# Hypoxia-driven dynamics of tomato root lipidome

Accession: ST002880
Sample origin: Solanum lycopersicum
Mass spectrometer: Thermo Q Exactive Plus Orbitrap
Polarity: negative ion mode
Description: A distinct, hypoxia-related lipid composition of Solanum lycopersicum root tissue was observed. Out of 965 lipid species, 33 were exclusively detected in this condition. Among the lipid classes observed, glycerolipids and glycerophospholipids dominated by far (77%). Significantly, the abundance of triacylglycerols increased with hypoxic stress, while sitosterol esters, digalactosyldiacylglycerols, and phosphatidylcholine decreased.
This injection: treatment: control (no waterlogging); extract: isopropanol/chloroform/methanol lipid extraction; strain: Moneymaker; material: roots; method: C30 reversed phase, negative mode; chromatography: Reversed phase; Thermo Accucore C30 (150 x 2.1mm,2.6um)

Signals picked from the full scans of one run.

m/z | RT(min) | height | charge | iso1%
342.8551 | 14.35 | 7.9e4 | - | -
221.8784 | 14.35 | 7.5e4 | - | -
258.9008 | 14.37 | 6.9e5 | - | -
117.9177 | 14.37 | 4.3e5 | - | -
142.9278 | 14.37 | 3.9e5 | - | -
189.9204 | 14.37 | 3.7e5 | - | -
200.8582 | 14.37 | 3.4e5 | - | -
222.8778 | 14.37 | 2.0e5 | - | -
219.8782 | 14.37 | 1.4e5 | - | -
134.9206 | 14.37 | 1.3e5 | - | -
220.8770 | 14.37 | 1.3e5 | - | -
199.8504 | 14.37 | 1.3e5 | - | -
303.8985 | 14.37 | 1.2e5 | 1 | 29
439.0517 | 14.37 | 1.2e5 | 1 | 24
259.9006 | 14.37 | 1.2e5 | - | -
115.9236 | 14.37 | 1.1e5 | - | -
162.8924 | 14.37 | 1.0e5 | - | -
580.4949 | 14.37 | 9.7e4 | 1 | 43
173.9253 | 14.37 | 9.6e4 | - | -
115.9593 | 14.37 | 9.4e4 | - | -
213.9103 | 14.37 | 9.4e4 | - | -
159.0389 | 14.37 | 8.8e4 | - | -
201.8584 | 14.37 | 7.8e4 | - | -
115.9158 | 14.37 | 7.6e4 | - | -
712.4836 | 14.37 | 7.6e4 | 1 | 59
160.8916 | 14.37 | 7.5e4 | - | -
485.3573 | 14.40 | 5.1e5 | 1 | 35
807.5302 | 14.40 | 1.2e5 | 1 | 50
643.1782 | 14.40 | 1.0e5 | 1 | 52
531.3628 | 14.40 | 9.9e4 | 1 | 47
136.8904 | 14.40 | 8.5e4 | - | -
157.8999 | 14.40 | 8.0e4 | - | -
145.0859 | 14.43 | 9.2e4 | - | -
598.5053 | 14.51 | 1.1e5 | 1 | 47
814.4339 | 14.53 | 1.8e5 | 1 | 55
639.4572 | 14.53 | 9.0e4 | 1 | 43
854.5925 | 14.56 | 1.7e5 | 1 | 58
714.5927 | 14.56 | 7.5e4 | 1 | 45
722.4300 | 14.57 | 1.4e5 | - | -
714.5610 | 14.57 | 7.4e4 | - | -
675.4203 | 14.60 | 5.8e5 | 1 | 50
721.4261 | 14.63 | 2.8e5 | - | -
715.1292 | 14.63 | 9.5e4 | 1 | 40
165.0399 | 14.64 | 2.7e5 | - | -
863.4375 | 14.64 | 1.8e5 | 1 | 62
714.4559 | 14.64 | 1.3e5 | - | -
862.4394 | 14.64 | 1.1e5 | - | -
239.0595 | 14.66 | 1.5e5 | - | -
313.0787 | 14.66 | 1.5e5 | 1 | 18
747.5186 | 14.69 | 4.7e5 | 1 | 42
585.4097 | 14.73 | 5.3e5 | 1 | 32
631.4154 | 14.73 | 8.9e4 | 1 | 37
773.5344 | 14.77 | 1.9e5 | 1 | 51
112.9804 | 14.79 | 8.6e4 | - | -
965.5059 | 14.80 | 8.3e4 | - | -
861.5503 | 14.82 | 3.6e5 | 1 | 51
551.1990 | 14.82 | 7.4e4 | 1 | 26
800.5455 | 14.85 | 1.6e5 | 1 | 54
828.5766 | 14.88 | 5.6e5 | 1 | 45
327.0547 | 14.88 | 2.0e5 | - | -
163.0323 | 14.88 | 9.6e4 | - | -
975.6266 | 14.90 | 3.4e5 | 1 | 51
112.9803 | 14.92 | 1.4e5 | - | -
854.5921 | 14.92 | 9.2e4 | - | -
849.5503 | 14.95 | 2.9e5 | 1 | 43
811.5586 | 14.95 | 1.0e5 | 1 | 56
178.0436 | 14.95 | 7.6e4 | - | -
987.6271 | 14.98 | 1.4e5 | 1 | 50
804.5761 | 14.98 | 1.1e5 | 1 | 49
665.4726 | 15.03 | 1.1e5 | 1 | 33
158.9673 | 15.03 | 9.6e4 | - | -
180.9726 | 15.03 | 7.5e4 | - | -
113.9876 | 15.06 | 4.9e5 | - | -
708.5461 | 15.06 | 1.5e5 | - | -
342.8551 | 15.06 | 1.5e5 | - | -
112.9447 | 15.06 | 1.5e5 | - | -
115.8782 | 15.06 | 9.3e4 | - | -
118.9229 | 15.08 | 5.9e5 | - | -
443.3534 | 15.08 | 3.2e5 | 1 | 32
130.9277 | 15.08 | 2.8e5 | - | -
715.4519 | 15.08 | 2.3e5 | 1 | 53
134.9206 | 15.08 | 1.6e5 | - | -
158.9088 | 15.08 | 9.8e4 | - | -
134.8934 | 15.11 | 4.2e5 | - | -
837.5741 | 15.11 | 1.7e5 | 1 | 53
741.4681 | 15.11 | 1.5e5 | 1 | 52
115.9149 | 15.11 | 1.1e5 | - | -
786.5297 | 15.11 | 7.8e4 | 1 | 61
761.4575 | 15.11 | 7.6e4 | 1 | 53
766.5397 | 15.14 | 5.4e5 | 1 | 43
201.8584 | 15.14 | 1.8e5 | - | -
200.8583 | 15.16 | 8.0e5 | - | -
100.9245 | 15.16 | 4.8e5 | - | -
303.8986 | 15.16 | 2.6e5 | - | -
113.0232 | 15.16 | 2.1e5 | - | -
226.9782 | 15.16 | 1.6e5 | - | -
330.8571 | 15.16 | 1.0e5 | - | -
335.8563 | 15.16 | 9.0e4 | - | -
116.9315 | 15.16 | 7.6e4 | - | -
133.9224 | 15.19 | 7.0e5 | - | -
